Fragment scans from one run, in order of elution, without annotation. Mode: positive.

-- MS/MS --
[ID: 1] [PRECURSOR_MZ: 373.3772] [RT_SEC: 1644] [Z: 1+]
mass/charge | int
:--- | :---
105.8843 | 7
111.0445 | 9
128.9533 | 17
130.1018 | 6
187.0959 | 30
206.9777 | 8
309.6908 | 7
340.1737 | 10
341.1845 | 12
357.1366 | 100
369.0858 | 7

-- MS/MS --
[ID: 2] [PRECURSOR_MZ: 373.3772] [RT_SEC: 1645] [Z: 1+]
mass/charge | int
:--- | :---
110.9301 | 36
168.9913 | 70
187.1421 | 93
199.2033 | 29
203.0665 | 39
206.9809 | 33
229.1173 | 63
283.0988 | 65
284.0690 | 25
287.8984 | 30
293.0878 | 31
301.2968 | 21
306.2028 | 20
341.4180 | 21
344.0851 | 26
355.2973 | 39
356.3665 | 100
357.2030 | 72

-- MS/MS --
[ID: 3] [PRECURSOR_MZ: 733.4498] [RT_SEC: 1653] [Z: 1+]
mass/charge | int
:--- | :---
184.1000 | 95
293.0479 | 20
340.1034 | 24
406.3353 | 24
448.1052 | 23
541.6348 | 19
635.7168 | 23
651.4442 | 24
652.6896 | 22
659.6083 | 42
670.4834 | 27
672.4188 | 22
676.1049 | 29
689.5332 | 23
701.6791 | 24
714.6836 | 49
715.6918 | 100
716.4618 | 29

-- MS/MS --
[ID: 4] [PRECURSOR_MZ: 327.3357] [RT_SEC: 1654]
mass/charge | int
:--- | :---
245.8697 | 3
250.9829 | 14
281.2722 | 6
285.1805 | 4
297.3190 | 4
310.3684 | 12
311.3142 | 100
312.1113 | 4

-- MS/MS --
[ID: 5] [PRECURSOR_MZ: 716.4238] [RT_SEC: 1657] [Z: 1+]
mass/charge | int
:--- | :---
151.0368 | 3
165.0620 | 5
191.1250 | 12
207.0591 | 59
285.1788 | 6
341.2620 | 4
410.1279 | 100
466.1743 | 3
508.2450 | 10
510.2053 | 4
547.0850 | 9
548.1904 | 48
604.2254 | 24
642.3879 | 3
659.0035 | 3
660.4075 | 41
697.5190 | 3
698.4928 | 8

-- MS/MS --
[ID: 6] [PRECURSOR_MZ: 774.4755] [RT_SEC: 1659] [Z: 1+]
mass/charge | int
:--- | :---
183.9426 | 14
411.2089 | 7
491.3827 | 6
534.2933 | 14
552.2263 | 6
589.5990 | 10
633.5786 | 22
654.6313 | 9
672.9541 | 8
674.5132 | 22
676.6649 | 25
686.3878 | 6
730.7759 | 11
731.6121 | 16
738.6483 | 6
742.5945 | 7
756.4918 | 100
757.2811 | 9

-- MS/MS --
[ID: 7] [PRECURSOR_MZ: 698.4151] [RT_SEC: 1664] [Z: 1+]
mass/charge | int
:--- | :---
191.0877 | 6
452.1691 | 24
508.3652 | 32
586.2599 | 10
599.4229 | 3
600.5147 | 5
641.2956 | 2
642.3435 | 100
643.1450 | 7
680.5516 | 2

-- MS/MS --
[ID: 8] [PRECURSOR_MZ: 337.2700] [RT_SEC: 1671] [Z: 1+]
mass/charge | int
:--- | :---
135.1734 | 9
168.1499 | 9
191.0522 | 7
207.2394 | 8
225.1794 | 7
246.2856 | 17
263.1758 | 21
281.2498 | 73
283.3019 | 16
284.0962 | 10
291.2966 | 17
295.1255 | 19
301.2942 | 14
306.2790 | 6
307.3091 | 100
309.0560 | 8
319.2618 | 80
320.1375 | 9

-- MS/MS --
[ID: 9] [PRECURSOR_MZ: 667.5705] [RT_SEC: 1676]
mass/charge | int
:--- | :---
327.0732 | 27
343.3320 | 29
355.2825 | 32
366.0857 | 27
375.1781 | 32
403.1881 | 20
425.5024 | 28
569.7327 | 22
574.6125 | 19
582.1602 | 31
609.4111 | 77
611.3897 | 98
612.3390 | 30
624.3870 | 21
635.8671 | 19
645.3336 | 27
649.2979 | 100
659.0855 | 20

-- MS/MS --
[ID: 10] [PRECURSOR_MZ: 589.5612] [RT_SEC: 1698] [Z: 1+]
mass/charge | int
:--- | :---
306.2985 | 100
313.3479 | 2
325.1853 | 3
411.1849 | 3
426.3584 | 3
433.4391 | 3
451.3655 | 3
491.4104 | 3
502.4109 | 4
504.1026 | 4
519.3653 | 3
529.3207 | 3
533.4071 | 4
552.8539 | 5
557.2601 | 5
566.0259 | 3
571.6186 | 21
572.3181 | 6

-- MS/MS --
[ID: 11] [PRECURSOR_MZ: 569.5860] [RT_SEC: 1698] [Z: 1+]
mass/charge | int
:--- | :---
193.9822 | 3
284.2942 | 51
285.2973 | 100
286.3003 | 55
291.8862 | 3
335.0694 | 3
376.0311 | 3
443.3953 | 3
460.9886 | 3

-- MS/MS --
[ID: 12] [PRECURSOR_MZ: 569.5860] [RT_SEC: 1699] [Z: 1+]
mass/charge | int
:--- | :---
284.2567 | 50
285.2250 | 100
286.2314 | 53

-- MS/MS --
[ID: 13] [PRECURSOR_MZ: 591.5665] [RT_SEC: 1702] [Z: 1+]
mass/charge | int
:--- | :---
284.2973 | 4
292.2061 | 4
306.2323 | 5
307.2067 | 12
308.2517 | 12
312.2137 | 7
393.3271 | 4
422.3451 | 9
449.0410 | 4
450.3902 | 4
505.7262 | 6
506.8669 | 6
520.3578 | 4
531.4508 | 8
556.4289 | 11
559.5043 | 9
573.4306 | 100
574.3942 | 41

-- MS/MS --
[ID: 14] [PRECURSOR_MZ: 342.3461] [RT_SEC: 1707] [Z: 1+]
mass/charge | int
:--- | :---
111.0045 | 39
160.0426 | 35
199.2288 | 100
211.0955 | 50
252.9681 | 76
266.3055 | 34
282.2987 | 57
286.3393 | 65
337.9193 | 94

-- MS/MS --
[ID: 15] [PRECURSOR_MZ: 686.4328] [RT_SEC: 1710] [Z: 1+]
mass/charge | int
:--- | :---
339.2851 | 7
375.0950 | 16
402.3220 | 19
403.2866 | 13
404.2344 | 15
417.1762 | 13
417.8791 | 6
496.3598 | 6
507.4180 | 9
545.3458 | 100
588.4952 | 12
612.3427 | 12
623.6213 | 29
644.2190 | 7
650.1714 | 7
661.1439 | 15
668.4406 | 25
669.4548 | 8

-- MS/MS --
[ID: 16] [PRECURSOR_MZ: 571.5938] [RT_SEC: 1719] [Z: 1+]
mass/charge | int
:--- | :---
95.0848 | 3
128.9528 | 8
164.9211 | 2
204.0570 | 4
233.0844 | 2
284.2911 | 3
285.2987 | 5
286.3000 | 9
287.3042 | 7
288.3048 | 3
307.2376 | 2
357.1667 | 2
374.1982 | 41
401.2704 | 100
406.3777 | 5
428.2032 | 4
482.9690 | 2
554.4507 | 4

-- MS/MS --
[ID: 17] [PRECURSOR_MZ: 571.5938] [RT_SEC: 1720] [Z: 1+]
mass/charge | int
:--- | :---
271.0458 | 28
308.0525 | 17
313.3286 | 11
326.2365 | 13
341.2476 | 16
347.1741 | 11
457.4238 | 11
463.8930 | 14
486.2242 | 12
486.9720 | 28
515.5090 | 17
527.5076 | 15
536.5547 | 9
538.8730 | 11
543.1520 | 11
553.5106 | 53
554.3438 | 100
560.0314 | 14

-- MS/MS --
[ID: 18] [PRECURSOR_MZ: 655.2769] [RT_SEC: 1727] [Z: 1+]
mass/charge | int
:--- | :---
267.1736 | 13
279.1119 | 21
297.1896 | 24
341.3324 | 29
370.1524 | 14
371.3333 | 16
447.4505 | 12
501.4771 | 14
504.0230 | 15
522.2524 | 27
570.2041 | 25
585.8613 | 20
594.5751 | 42
595.4153 | 24
599.2961 | 100
610.3115 | 12
636.7976 | 49
637.6446 | 69

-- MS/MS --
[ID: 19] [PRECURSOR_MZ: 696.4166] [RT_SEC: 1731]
mass/charge | int
:--- | :---
276.1669 | 5
339.3352 | 8
356.1354 | 7
374.1009 | 6
412.0894 | 31
430.1152 | 64
490.5487 | 5
511.3762 | 4
529.3580 | 7
547.3958 | 50
551.4539 | 8
555.3654 | 8
598.4747 | 100
599.1587 | 9
616.4875 | 8
653.4230 | 5
678.5175 | 9
696.4187 | 52

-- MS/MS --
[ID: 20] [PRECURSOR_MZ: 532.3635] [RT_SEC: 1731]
mass/charge | int
:--- | :---
110.0593 | 2
128.9540 | 4
191.1426 | 14
213.1246 | 32
284.9885 | 2
287.9903 | 2
314.1350 | 2
369.3341 | 3
375.1709 | 61
431.2336 | 100
471.2851 | 6
487.2962 | 60
489.2935 | 53

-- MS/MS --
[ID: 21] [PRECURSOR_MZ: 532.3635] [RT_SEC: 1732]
mass/charge | int
:--- | :---
375.1290 | 2
413.2903 | 2
431.2112 | 30
471.2362 | 12
486.1157 | 2
487.2310 | 100
487.9458 | 3
489.2371 | 17
514.3440 | 9
515.3925 | 3

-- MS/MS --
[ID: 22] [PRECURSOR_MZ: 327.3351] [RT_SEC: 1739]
mass/charge | int
:--- | :---
133.0232 | 3
174.9884 | 6
177.1601 | 2
183.1017 | 3
213.1033 | 3
239.1828 | 3
245.2638 | 3
251.0694 | 100
253.2122 | 6
255.0897 | 6
267.2397 | 4
268.1614 | 4
281.2138 | 18
283.1107 | 2
291.1939 | 3
299.2574 | 2
309.2227 | 26
310.3051 | 8

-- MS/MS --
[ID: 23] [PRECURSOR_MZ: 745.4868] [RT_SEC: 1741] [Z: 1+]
mass/charge | int
:--- | :---
163.1791 | 3
191.0499 | 51
269.0756 | 3
325.2125 | 6
410.1367 | 29
466.2202 | 2
508.3485 | 6
532.1183 | 33
554.3148 | 27
555.2526 | 24
588.2688 | 29
642.3331 | 3
643.1600 | 2
644.3203 | 88
647.5638 | 2
700.3804 | 100
701.1500 | 4
727.6151 | 3

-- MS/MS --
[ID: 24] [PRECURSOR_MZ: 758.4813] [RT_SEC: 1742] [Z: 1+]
mass/charge | int
:--- | :---
227.0948 | 15
255.1300 | 29
280.9645 | 47
340.8830 | 15
415.0438 | 11
429.0996 | 31
503.1199 | 52
573.4816 | 17
599.5612 | 14
617.5574 | 40
660.5076 | 12
698.6014 | 16
699.5205 | 13
713.2972 | 10
722.4266 | 16
740.5634 | 100
741.5511 | 34
750.0133 | 36

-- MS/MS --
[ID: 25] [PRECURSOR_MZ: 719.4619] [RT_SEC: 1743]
mass/charge | int
:--- | :---
191.0663 | 3
463.2560 | 2
533.3259 | 3
534.2776 | 4
590.4204 | 3
621.4893 | 6
645.2766 | 6
646.3296 | 22
700.9374 | 4
702.3317 | 100
719.4694 | 17

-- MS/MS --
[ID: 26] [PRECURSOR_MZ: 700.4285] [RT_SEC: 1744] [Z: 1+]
mass/charge | int
:--- | :---
115.0755 | 3
184.0725 | 16
191.1432 | 4
219.1747 | 6
239.1944 | 2
264.0943 | 27
482.2606 | 47
483.2625 | 6
488.5496 | 2
514.1086 | 2
534.7460 | 3
580.5374 | 2
600.3923 | 2
606.1375 | 2
700.4270 | 100

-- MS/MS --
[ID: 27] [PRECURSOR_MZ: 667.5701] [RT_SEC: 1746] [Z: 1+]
mass/charge | int
:--- | :---
325.2694 | 28
340.0919 | 26
362.2018 | 33
373.2347 | 22
384.2865 | 22
397.2832 | 18
402.3310 | 100
426.1899 | 25
437.1693 | 45
479.5495 | 20
559.3486 | 23
562.9208 | 32
569.5923 | 19
585.2802 | 19
588.4153 | 30
607.3271 | 52
608.1230 | 35
650.3157 | 26

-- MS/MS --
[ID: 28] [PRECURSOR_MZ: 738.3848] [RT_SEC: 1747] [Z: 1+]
mass/charge | int
:--- | :---
373.4128 | 6
456.3055 | 5
547.5253 | 11
548.3511 | 100
588.5214 | 8
639.6166 | 13
640.5063 | 17
653.2264 | 11
657.8208 | 8
658.6820 | 10
662.5529 | 7
682.4469 | 6
695.4633 | 9
704.2828 | 6
715.0551 | 7
719.6903 | 17
720.4844 | 11
721.6515 | 5

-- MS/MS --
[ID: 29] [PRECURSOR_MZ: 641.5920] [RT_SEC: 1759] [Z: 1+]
mass/charge | int
:--- | :---
294.1767 | 20
332.3516 | 60
338.3257 | 28
341.3251 | 26
350.2758 | 19
357.3178 | 23
358.2265 | 21
483.3568 | 19
491.9402 | 23
553.4850 | 24
555.5505 | 18
556.2994 | 27
581.2761 | 19
582.5564 | 23
583.8807 | 33
585.2941 | 100
605.3372 | 32
623.4551 | 70

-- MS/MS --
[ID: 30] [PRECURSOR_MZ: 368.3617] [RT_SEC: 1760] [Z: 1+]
mass/charge | int
:--- | :---
209.0984 | 6
212.2619 | 8
265.2253 | 5
284.2350 | 6
296.2891 | 8
298.1650 | 5
308.1048 | 13
310.2144 | 8
315.3426 | 8
323.2790 | 9
326.3495 | 6
327.0798 | 5
332.2584 | 12
333.2136 | 11
336.3311 | 51
338.2745 | 10
350.3135 | 100
351.3301 | 23

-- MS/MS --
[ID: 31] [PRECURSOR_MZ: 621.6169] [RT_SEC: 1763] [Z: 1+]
mass/charge | int
:--- | :---
294.2661 | 6
295.2073 | 3
310.2560 | 43
311.2359 | 100
312.2761 | 54
313.1859 | 3
516.5564 | 3
536.3180 | 6
537.1997 | 4
561.3120 | 4
563.4757 | 5
565.2975 | 3
566.2590 | 3
576.5356 | 3
603.5089 | 23
604.6271 | 9
610.9030 | 3
612.9567 | 6

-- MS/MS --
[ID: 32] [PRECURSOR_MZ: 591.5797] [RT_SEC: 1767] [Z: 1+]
mass/charge | int
:--- | :---
282.2026 | 64
293.2517 | 3
310.2703 | 100
531.4135 | 3
533.3662 | 2
556.3456 | 2
573.4466 | 13
574.4291 | 10

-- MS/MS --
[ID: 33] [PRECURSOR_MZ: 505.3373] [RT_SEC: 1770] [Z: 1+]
mass/charge | int
:--- | :---
249.2112 | 5
250.7527 | 4
277.0668 | 8
351.1930 | 3
357.3880 | 3
391.3339 | 3
407.2575 | 5
433.4089 | 6
447.3180 | 11
459.4316 | 4
460.2590 | 5
461.3297 | 5
463.3745 | 5
469.5107 | 8
470.4139 | 6
473.5079 | 8
487.3513 | 100
488.2866 | 42

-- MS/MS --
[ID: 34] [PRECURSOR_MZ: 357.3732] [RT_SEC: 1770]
mass/charge | int
:--- | :---
106.8444 | 9
115.0387 | 100
128.9530 | 18
171.1004 | 27
189.1094 | 8
287.0069 | 20
304.6940 | 6
333.7199 | 7
344.9031 | 7

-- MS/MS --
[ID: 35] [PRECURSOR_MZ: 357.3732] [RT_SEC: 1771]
mass/charge | int
:--- | :---
115.0392 | 37
227.0370 | 16
245.1099 | 100
245.7366 | 9
255.2986 | 91
257.0861 | 10
259.2976 | 11
265.2041 | 15
267.1154 | 12
271.9114 | 14
282.1510 | 20
285.3103 | 18
312.1169 | 9
313.1178 | 9
321.3479 | 12
329.1836 | 12
339.3174 | 85
340.2492 | 18

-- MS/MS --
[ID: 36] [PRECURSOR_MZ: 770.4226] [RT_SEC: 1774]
mass/charge | int
:--- | :---
206.0322 | 4
223.0277 | 11
341.3181 | 4
548.3681 | 18
629.4089 | 17
647.5154 | 12
727.3883 | 100
728.0559 | 3
753.4495 | 6

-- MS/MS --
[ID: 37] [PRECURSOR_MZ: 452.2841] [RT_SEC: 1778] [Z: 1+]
mass/charge | int
:--- | :---
190.9349 | 8
262.0661 | 9
298.2117 | 9
332.1962 | 12
348.3184 | 15
355.8604 | 10
367.1019 | 19
378.2032 | 17
389.3947 | 16
392.3424 | 21
396.3298 | 24
406.3055 | 10
407.3116 | 100
416.3311 | 18
434.2584 | 86
435.3756 | 35
436.4473 | 26
444.3926 | 23

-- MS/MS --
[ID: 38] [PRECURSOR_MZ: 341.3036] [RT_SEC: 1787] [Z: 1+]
mass/charge | int
:--- | :---
81.0797 | 14
83.1132 | 9
95.0604 | 24
97.1040 | 23
103.1170 | 4
109.1453 | 24
111.0474 | 16
123.0825 | 22
125.1037 | 7
137.0693 | 14
151.0858 | 9
153.1903 | 3
179.1106 | 3
193.1875 | 6
201.1746 | 4
249.2568 | 16
267.2431 | 65
285.2552 | 100

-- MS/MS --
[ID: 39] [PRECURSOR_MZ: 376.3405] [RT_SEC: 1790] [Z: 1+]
mass/charge | int
:--- | :---
126.9565 | 9
151.9364 | 18
179.1274 | 19
193.0045 | 9
201.7817 | 19
247.9113 | 17
263.1853 | 21
271.1682 | 11
303.1291 | 18
306.1255 | 9
315.1980 | 24
319.9486 | 8
330.3731 | 5
332.2113 | 33
347.4279 | 15
358.2628 | 100
359.2446 | 81

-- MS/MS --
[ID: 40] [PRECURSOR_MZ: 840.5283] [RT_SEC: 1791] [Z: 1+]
mass/charge | int
:--- | :---
95.0854 | 5
109.0642 | 6
120.9659 | 4
129.0692 | 4
131.0847 | 4
142.0255 | 5
147.0797 | 6
157.1014 | 4
184.0729 | 100
207.9975 | 23
310.3103 | 12
341.3043 | 38
583.4377 | 4
633.5769 | 6
655.5649 | 5
663.4964 | 5
681.5052 | 14
699.5179 | 6

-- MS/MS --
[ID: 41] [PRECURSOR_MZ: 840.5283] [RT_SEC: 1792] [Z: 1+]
mass/charge | int
:--- | :---
310.2965 | 2
341.2441 | 6
449.1862 | 2
655.5815 | 16
663.5666 | 5
681.5409 | 7
699.5930 | 12
717.5734 | 3
724.5358 | 3
742.7339 | 3
753.3873 | 4
761.3741 | 3
779.5686 | 6
786.4783 | 3
797.5176 | 4
804.5217 | 12
822.5442 | 100
823.5579 | 3

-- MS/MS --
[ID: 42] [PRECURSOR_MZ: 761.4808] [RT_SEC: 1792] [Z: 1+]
mass/charge | int
:--- | :---
184.0728 | 100
185.0765 | 11
219.1734 | 31

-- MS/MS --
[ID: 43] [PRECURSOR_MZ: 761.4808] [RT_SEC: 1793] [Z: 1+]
mass/charge | int
:--- | :---
183.9472 | 7
203.1320 | 6
219.0707 | 100
403.1454 | 4
520.2327 | 3
576.4355 | 5
632.3497 | 7
687.5366 | 11
688.3621 | 16
743.7408 | 12
744.4402 | 16

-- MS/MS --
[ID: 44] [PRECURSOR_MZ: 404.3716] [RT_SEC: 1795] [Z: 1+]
mass/charge | int
:--- | :---
104.9922 | 3
128.9524 | 5
137.0180 | 31
138.0212 | 6
140.1067 | 2
321.2176 | 3
329.2418 | 15
330.2452 | 100
369.3124 | 2
386.3405 | 2
387.2654 | 6
404.3747 | 18

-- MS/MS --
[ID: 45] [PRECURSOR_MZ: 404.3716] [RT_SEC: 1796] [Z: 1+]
mass/charge | int
:--- | :---
136.9857 | 13
138.0004 | 4
321.2166 | 3
329.1979 | 14
330.2152 | 100
330.8159 | 3
341.1993 | 3
359.2398 | 3
386.3915 | 7
387.4345 | 14

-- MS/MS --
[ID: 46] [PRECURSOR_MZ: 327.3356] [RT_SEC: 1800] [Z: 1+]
mass/charge | int
:--- | :---
113.1059 | 5
133.1180 | 6
155.0501 | 5
221.0856 | 3
237.2158 | 16
240.2367 | 8
251.0574 | 100
255.1728 | 12
263.2793 | 7
271.2651 | 10
309.3669 | 3

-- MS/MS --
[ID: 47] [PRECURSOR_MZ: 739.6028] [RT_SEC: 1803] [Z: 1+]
mass/charge | int
:--- | :---
184.0400 | 43
349.2930 | 16
414.9123 | 21
436.2838 | 19
458.1845 | 23
459.1241 | 17
522.3745 | 17
564.2793 | 19
599.6445 | 54
642.5680 | 51
655.3683 | 17
666.4874 | 17
696.4098 | 35
708.8062 | 24
715.0947 | 20
722.5825 | 100
728.8159 | 18
731.5453 | 19

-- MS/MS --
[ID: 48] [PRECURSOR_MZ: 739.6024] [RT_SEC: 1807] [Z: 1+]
mass/charge | int
:--- | :---
183.9837 | 25
347.0783 | 42
399.2467 | 29
520.3655 | 35
548.4144 | 24
579.5377 | 22
597.5813 | 43
619.6719 | 28
641.6082 | 94
645.4038 | 21
654.0051 | 59
665.5186 | 65
666.2842 | 23
679.4333 | 45
680.7180 | 22
681.4707 | 28
721.4222 | 100
730.5369 | 25

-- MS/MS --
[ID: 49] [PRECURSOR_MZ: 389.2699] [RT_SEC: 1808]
mass/charge | int
:--- | :---
170.0094 | 8
184.1735 | 3
186.2152 | 3
205.9853 | 25
250.2835 | 4
306.1321 | 44
372.1820 | 100

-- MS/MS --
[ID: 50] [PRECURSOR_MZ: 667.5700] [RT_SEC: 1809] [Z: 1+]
mass/charge | int
:--- | :---
188.0960 | 21
279.3263 | 10
280.2001 | 20
296.2562 | 26
335.2897 | 12
340.3923 | 15
397.9905 | 18
444.4496 | 10
569.5090 | 17
584.3098 | 11
585.3497 | 11
593.3975 | 16
609.1442 | 33
611.3882 | 30
623.3989 | 26
625.6135 | 13
631.7748 | 11
649.5189 | 100

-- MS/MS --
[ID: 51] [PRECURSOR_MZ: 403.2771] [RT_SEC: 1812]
mass/charge | int
:--- | :---
137.0182 | 22
170.0960 | 16
198.2210 | 6
206.0726 | 53
207.0803 | 2
264.2679 | 14
320.2134 | 100
329.2420 | 85
351.2905 | 2
386.2601 | 99

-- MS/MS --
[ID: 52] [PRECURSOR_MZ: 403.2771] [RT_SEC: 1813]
mass/charge | int
:--- | :---
137.0239 | 6
170.0421 | 13
200.2319 | 3
206.0078 | 28
320.1957 | 47
329.2095 | 40
386.2452 | 100

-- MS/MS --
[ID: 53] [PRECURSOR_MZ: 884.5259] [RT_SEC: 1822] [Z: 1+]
mass/charge | int
:--- | :---
93.0699 | 3
95.0855 | 3
117.0694 | 3
131.0863 | 2
140.0351 | 2
184.0727 | 100
185.0787 | 3
186.0163 | 4
341.3037 | 30
421.1943 | 2
465.2314 | 4
508.2770 | 2
513.2330 | 5
549.3085 | 2
614.7611 | 2
654.9671 | 2
699.5238 | 5
797.5053 | 59

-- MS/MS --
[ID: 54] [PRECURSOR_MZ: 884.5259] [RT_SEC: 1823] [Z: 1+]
mass/charge | int
:--- | :---
341.3146 | 6
552.5240 | 6
624.6070 | 6
650.4713 | 6
681.6053 | 8
699.5052 | 34
717.4873 | 5
796.6135 | 4
797.5321 | 100
798.5430 | 5
799.4620 | 4
800.4734 | 3
824.6167 | 3
825.5176 | 4
848.4884 | 12
865.9731 | 11
866.5786 | 76
867.6017 | 3

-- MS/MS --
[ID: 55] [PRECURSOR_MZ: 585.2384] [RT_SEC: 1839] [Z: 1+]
mass/charge | int
:--- | :---
294.1303 | 11
312.3425 | 10
339.3019 | 6
341.2983 | 8
380.2036 | 6
391.2545 | 7
521.4290 | 100
522.5238 | 51
526.5090 | 6
527.4756 | 9
539.3723 | 30
540.4578 | 25
541.3483 | 6
549.3251 | 6
566.6276 | 13
567.5253 | 49
568.3074 | 25
576.5493 | 36

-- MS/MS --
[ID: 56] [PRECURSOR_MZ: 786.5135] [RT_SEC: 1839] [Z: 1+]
mass/charge | int
:--- | :---
91.8665 | 6
151.8589 | 6
184.0725 | 100
227.7472 | 6
236.0611 | 6
236.1243 | 28
268.2263 | 6
268.8803 | 6
279.7702 | 5
328.7386 | 6
383.9731 | 7
616.1349 | 7
645.4885 | 7
743.3985 | 14

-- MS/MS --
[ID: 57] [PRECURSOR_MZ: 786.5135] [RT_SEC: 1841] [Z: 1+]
mass/charge | int
:--- | :---
208.0604 | 10
225.1154 | 9
236.1064 | 12
395.4755 | 8
473.2437 | 13
477.5193 | 8
503.3897 | 10
562.2198 | 25
601.5125 | 22
645.5616 | 40
663.5165 | 40
727.7573 | 11
730.5176 | 20
741.4977 | 10
743.2969 | 100
756.4871 | 10
768.3116 | 38
769.7224 | 13

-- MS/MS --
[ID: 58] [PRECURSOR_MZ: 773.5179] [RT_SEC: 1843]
mass/charge | int
:--- | :---
133.0853 | 19
177.1115 | 5
184.0728 | 31
208.0343 | 7
208.0692 | 15
209.0715 | 5
219.1726 | 5
225.0965 | 9
291.1047 | 10
341.3028 | 15
342.3055 | 24
549.3344 | 10
632.4077 | 35
650.4228 | 12
713.3572 | 10
730.3837 | 100
756.4111 | 8
773.5233 | 12

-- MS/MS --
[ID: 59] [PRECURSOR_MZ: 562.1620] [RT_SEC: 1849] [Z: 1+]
mass/charge | int
:--- | :---
95.0852 | 5
124.0760 | 10
128.9533 | 8
161.9071 | 5
169.0866 | 5
194.1145 | 69
197.7818 | 4
217.9879 | 5
258.7393 | 4
270.2407 | 7
333.2256 | 5
334.2342 | 100
361.2834 | 57
362.2856 | 12
402.1143 | 5
505.2191 | 12
551.8820 | 5
562.1631 | 35

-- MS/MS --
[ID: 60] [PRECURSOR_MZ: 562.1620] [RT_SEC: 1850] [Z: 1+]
mass/charge | int
:--- | :---
194.0681 | 23
334.1857 | 100
341.2004 | 16
361.2570 | 86
362.2422 | 28
432.3481 | 16
477.1443 | 13
491.6609 | 12
502.4293 | 12
503.4342 | 15
505.0151 | 22
517.4075 | 21
525.7701 | 12
526.5440 | 14
543.3894 | 89
544.4039 | 80
545.4117 | 35
553.5396 | 16

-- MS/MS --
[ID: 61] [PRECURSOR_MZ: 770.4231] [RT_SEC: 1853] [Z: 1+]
mass/charge | int
:--- | :---
205.9831 | 4
222.9885 | 10
341.2736 | 3
548.3208 | 21
629.3781 | 15
647.4963 | 9
727.3799 | 100
728.0526 | 3
753.3750 | 7

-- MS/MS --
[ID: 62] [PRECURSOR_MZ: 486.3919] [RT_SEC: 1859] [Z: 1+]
mass/charge | int
:--- | :---
208.1299 | 2
233.0904 | 2
235.1724 | 5
272.8435 | 2
304.2260 | 2
316.3469 | 2
329.0905 | 6
345.1414 | 3
389.1606 | 4
423.3723 | 54
427.4150 | 2
428.3215 | 4
429.3799 | 2
430.4249 | 3
441.3883 | 100
468.3792 | 17
469.2845 | 23
470.4101 | 6

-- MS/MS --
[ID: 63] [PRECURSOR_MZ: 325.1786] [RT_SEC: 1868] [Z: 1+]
mass/charge | int
:--- | :---
95.1218 | 5
128.0839 | 4
156.1487 | 5
163.1581 | 5
170.1517 | 5
184.2220 | 8
198.1637 | 6
205.1296 | 5
212.2244 | 6
240.2618 | 9
241.2505 | 4
254.2858 | 8
268.2917 | 7
269.2442 | 6
289.2420 | 59
290.2880 | 24
307.2570 | 100
308.2247 | 36

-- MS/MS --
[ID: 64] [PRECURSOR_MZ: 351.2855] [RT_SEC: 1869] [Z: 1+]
mass/charge | int
:--- | :---
111.1245 | 8
175.1224 | 15
179.1455 | 20
191.0652 | 16
193.0738 | 23
224.9669 | 8
235.1119 | 9
245.1141 | 15
249.1909 | 8
261.7150 | 11
263.3088 | 8
265.1002 | 5
282.2321 | 62
301.2481 | 13
333.3027 | 100
334.2798 | 58

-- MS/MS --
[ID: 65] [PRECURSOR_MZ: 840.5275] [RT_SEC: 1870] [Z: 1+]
mass/charge | int
:--- | :---
95.0854 | 5
109.0644 | 4
117.0694 | 4
120.9660 | 6
184.0728 | 100
207.9973 | 27
294.3141 | 6
310.3088 | 5
323.1988 | 4
341.3037 | 32
392.2890 | 3
557.4196 | 6
633.5795 | 6
655.5643 | 5
657.5060 | 14
681.5049 | 11
699.5143 | 15
779.4772 | 4

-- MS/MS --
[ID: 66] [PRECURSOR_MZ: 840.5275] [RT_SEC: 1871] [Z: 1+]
mass/charge | int
:--- | :---
207.9861 | 5
341.2556 | 8
622.4287 | 8
633.6429 | 6
655.6875 | 12
663.5103 | 5
681.6254 | 7
698.7762 | 5
699.6313 | 34
717.4882 | 6
740.5377 | 8
742.6543 | 16
753.5938 | 9
779.5430 | 6
781.4321 | 27
797.5068 | 26
804.5852 | 19
822.5234 | 100

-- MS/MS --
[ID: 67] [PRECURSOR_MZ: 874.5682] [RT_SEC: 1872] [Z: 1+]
mass/charge | int
:--- | :---
184.0610 | 18
341.2864 | 4
524.4008 | 9
590.3048 | 4
678.4960 | 16
688.5267 | 4
689.6517 | 17
733.5137 | 10
750.5027 | 5
776.5880 | 5
787.5607 | 24
814.4559 | 4
815.6066 | 42
820.6318 | 7
831.5894 | 7
838.6958 | 12
856.5112 | 100
857.4276 | 4

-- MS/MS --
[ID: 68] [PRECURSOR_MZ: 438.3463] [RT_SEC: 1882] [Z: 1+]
mass/charge | int
:--- | :---
284.1976 | 2
392.3348 | 19
393.2621 | 100
403.3615 | 4
420.3540 | 19
421.2817 | 6

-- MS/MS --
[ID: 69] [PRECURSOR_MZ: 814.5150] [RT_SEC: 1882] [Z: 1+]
mass/charge | int
:--- | :---
133.0645 | 8
184.0728 | 82
199.1107 | 8
207.9975 | 10
217.1215 | 15
231.1377 | 9
297.1842 | 16
315.1944 | 38
333.2045 | 12
341.3039 | 100
389.2304 | 10
395.3144 | 14
629.4053 | 8
631.4887 | 40
655.4930 | 19
673.5035 | 54
727.3824 | 9
755.4817 | 11

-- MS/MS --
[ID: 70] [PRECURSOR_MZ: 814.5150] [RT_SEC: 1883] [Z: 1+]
mass/charge | int
:--- | :---
184.1179 | 7
341.3123 | 14
465.2479 | 6
548.2737 | 12
591.3965 | 6
629.4824 | 11
647.5761 | 13
655.5677 | 11
673.5867 | 77
674.5209 | 10
716.6527 | 16
727.4149 | 100
755.5160 | 78
770.8766 | 11
771.5992 | 19
778.5669 | 16
796.5131 | 69
797.4375 | 7

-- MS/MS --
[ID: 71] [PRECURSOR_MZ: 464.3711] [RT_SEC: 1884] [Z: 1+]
mass/charge | int
:--- | :---
138.9548 | 5
163.8304 | 7
179.9761 | 29
180.9868 | 6
292.2973 | 5
296.3612 | 5
310.3168 | 7
401.3472 | 6
407.1456 | 5
408.2461 | 5
419.4478 | 15
422.4243 | 7
428.4316 | 6
432.4221 | 9
446.3445 | 70
447.4475 | 60
448.2686 | 7
464.3664 | 100

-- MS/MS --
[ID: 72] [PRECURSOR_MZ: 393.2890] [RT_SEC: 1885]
mass/charge | int
:--- | :---
95.0853 | 2
109.1007 | 3
123.1165 | 3
128.1071 | 3
149.0229 | 24
150.0262 | 23
151.0274 | 9
155.0101 | 4
217.0174 | 3
219.1741 | 3
295.3178 | 10
305.2946 | 8
375.3720 | 100
393.2916 | 6

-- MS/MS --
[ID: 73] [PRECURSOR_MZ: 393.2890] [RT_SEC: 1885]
mass/charge | int
:--- | :---
113.0492 | 4
123.0448 | 2
148.9815 | 3
150.0917 | 5
151.0922 | 3
155.0502 | 4
162.9786 | 3
177.1241 | 3
239.1236 | 4
280.1620 | 7
281.0742 | 11
293.2609 | 3
349.0751 | 6
351.3709 | 3
357.3619 | 3
373.2135 | 2
375.3402 | 100
376.0625 | 5

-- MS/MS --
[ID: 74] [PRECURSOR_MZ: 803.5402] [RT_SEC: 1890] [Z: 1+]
mass/charge | int
:--- | :---
106.8490 | 8
153.1970 | 5
165.1208 | 5
172.9935 | 5
184.0728 | 100
185.0760 | 9
200.2583 | 6
260.7144 | 5
342.4190 | 5
400.1848 | 5
463.2195 | 10
494.0151 | 6
534.9941 | 6
584.3613 | 6
644.4761 | 6
662.4808 | 35
679.4880 | 25

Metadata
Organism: Mus musculus
Instrument: LTQ Orbitrap Velos
Time: 6 days
Strain: C57BL/6J
Material: brain cortex
Treatment: mock (PBS)
Method: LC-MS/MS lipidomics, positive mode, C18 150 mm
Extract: MPLEx chloroform/methanol, lipid phase
Project: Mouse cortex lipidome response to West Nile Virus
